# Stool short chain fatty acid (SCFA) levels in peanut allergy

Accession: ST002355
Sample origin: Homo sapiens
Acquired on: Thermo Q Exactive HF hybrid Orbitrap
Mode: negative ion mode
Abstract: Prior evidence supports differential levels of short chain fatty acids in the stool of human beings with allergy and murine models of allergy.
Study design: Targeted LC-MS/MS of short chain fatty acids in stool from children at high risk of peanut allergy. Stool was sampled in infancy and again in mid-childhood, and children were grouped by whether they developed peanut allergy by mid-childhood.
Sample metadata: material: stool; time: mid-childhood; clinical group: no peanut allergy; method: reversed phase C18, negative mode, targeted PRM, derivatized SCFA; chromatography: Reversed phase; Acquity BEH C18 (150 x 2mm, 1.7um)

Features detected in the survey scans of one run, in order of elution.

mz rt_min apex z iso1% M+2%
301.9185 6.31 2.2e4 - - -
199.8991 6.31 7.4e3 - - -
207.8769 6.31 5.8e3 - - -
261.8926 6.31 5.6e3 - - -
350.0747 6.31 1.2e4 - - -
347.1374 6.31 9.9e3 - - -
354.8963 6.31 6.5e3 - - -
423.8434 6.31 5.8e3 - - -
355.8556 6.32 6.7e3 - - -
382.1929 6.33 1.5e4 - - -
380.9233 6.33 4.8e3 - - -
355.8938 6.33 5.8e3 - - -
283.9296 6.33 5.4e3 - - -
334.8809 6.33 5.0e3 - - -
174.9969 6.34 2.4e4 - - -
345.0692 6.34 7.7e3 - - -
280.9385 6.34 5.8e3 - - -
362.1841 6.34 2.1e4 - - -
182.9211 6.34 1.2e4 - - -
199.8991 6.34 1.0e4 - - -
208.0360 6.34 8.3e3 - - -
280.0077 6.34 5.9e3 - - -
274.9605 6.34 5.7e3 - - -
276.9223 6.34 5.0e3 - - -
264.9095 6.34 5.0e3 - - -
187.8732 6.34 5.0e3 - - -
250.0470 6.35 2.0e4 - - -
279.1101 6.35 1.4e4 - - -
349.1523 6.35 7.7e3 - - -
390.8924 6.35 5.7e3 - - -
350.0611 6.35 1.1e4 - - -
160.8412 6.35 5.1e3 - - -
363.8890 6.35 4.8e3 - - -
400.1115 6.36 6.2e3 - - -
332.9325 6.36 5.3e3 - - -
171.9404 6.36 5.0e3 - - -
193.0501 6.36 4.9e3 - - -
337.1158 6.36 1.9e4 - - -
278.0785 6.36 7.0e3 - - -
183.9125 6.36 5.9e3 - - -
186.9334 6.37 5.3e3 - - -
323.9385 6.37 6.2e3 - - -
271.9246 6.37 5.6e3 - - -
325.9067 6.38 6.8e3 - - -
288.9149 6.38 6.0e3 - - -
198.9222 6.38 5.8e3 - - -
155.8733 6.38 5.2e3 - - -
421.8426 6.38 4.9e3 - - -
174.9148 6.38 2.3e4 - - -
199.8991 6.38 9.7e3 - - -
334.0661 6.38 8.3e3 - - -
443.8316 6.38 6.2e3 - - -
216.9370 6.38 4.9e3 - - -
488.1529 6.39 2.1e4 - - -
308.0892 6.39 7.3e3 - - -
271.9022 6.39 6.2e3 - - -
192.9323 6.39 5.3e3 - - -
259.9195 6.40 5.3e3 - - -
184.9498 6.40 5.0e3 - - -
388.0939 6.41 7.2e3 - - -
453.9270 6.41 6.0e3 - - -
325.0980 6.41 1.0e4 - - -
416.8472 6.41 5.4e3 - - -
187.9413 6.42 1.2e4 - - -
300.9194 6.42 5.9e3 - - -
179.9806 6.42 5.1e3 - - -
434.8732 6.42 5.7e3 - - -
224.8828 6.42 5.6e3 - - -
354.9576 6.42 8.9e3 - - -
158.8922 6.42 5.7e3 - - -
178.9935 6.43 5.7e3 - - -
173.1177 6.43 5.1e3 - - -
418.9118 6.43 5.0e3 - - -
236.9122 6.43 5.6e3 - - -
228.9941 6.43 5.2e3 - - -
481.8771 6.43 5.0e3 - - -
488.8292 6.44 1.2e4 - - -
168.0019 6.44 5.5e3 - - -
283.9295 6.44 4.9e3 - - -
199.0971 6.44 4.8e3 - - -
292.0579 6.44 3.2e4 1 14 -
181.0165 6.44 1.0e4 - - -
240.9248 6.44 5.1e3 - - -
367.9069 6.45 1.1e4 - - -
360.0455 6.45 7.2e3 - - -
422.9455 6.45 5.0e3 - - -
184.8891 6.45 6.5e3 - - -
276.9223 6.45 5.3e3 - - -
160.9146 6.45 5.1e3 - - -
377.8579 6.45 5.0e3 - - -
290.8737 6.46 6.7e3 - - -
280.9384 6.46 5.9e3 - - -
345.8645 6.46 4.9e3 - - -
171.0193 6.47 8.4e3 - - -
201.9057 6.47 5.7e3 - - -
365.9026 6.47 5.0e3 - - -
355.8936 6.47 5.2e3 - - -
152.9246 6.48 7.7e3 - - -
175.9680 6.48 4.8e3 - - -
174.9146 6.48 2.6e4 - - -
